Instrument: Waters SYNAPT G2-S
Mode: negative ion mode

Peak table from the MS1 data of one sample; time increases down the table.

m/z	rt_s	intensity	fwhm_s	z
116.975	270	1.8e2	1	-
284.267	270	1.3e2	3	-
183.069	271	1.8e2	4	-
223.030	271	1.6e2	2	-
284.269	272	1.4e2	2	-
201.026	275	9.3e1	1	-
116.975	276	1.8e2	2	-
173.015	276	1.7e2	1	-
59.017	277	1.2e2	4	-
218.008	278	1.8e2	8	-
256.237	278	6.3e1	1	-
145.053	280	1.3e2	3	-
116.976	281	1.3e2	2	-
84.954	281	8.4e1	1	-
154.950	282	1.3e2	2	-
223.028	283	1.0e2	2	-
218.007	284	1.2e2	4	-
232.974	285	1.0e2	1	-
223.032	285	8.4e1	2	-
145.053	285	7.4e1	1	-
82.957	285	1.2e2	2	-
154.949	286	1.8e2	1	-
116.975	287	1.4e2	1	-
256.236	288	1.1e2	4	-
232.925	288	1.6e2	3	-
178.053	290	8.8e1	3	-
116.975	290	6.3e1	1	-
82.957	291	1.3e2	6	-
59.016	291	9.4e1	5	-
116.975	293	1.2e2	3	-
232.980	294	9.2e1	1	-
59.017	295	1.2e2	4	-
201.023	295	7.1e1	1	-
173.014	296	1.4e2	1	-
183.068	296	1.2e2	3	-
218.008	296	1.8e2	1	-
173.016	298	9.8e1	2	-
208.936	300	7.3e1	2	-
232.974	300	1.7e2	2	-
201.028	301	1.4e2	1	-
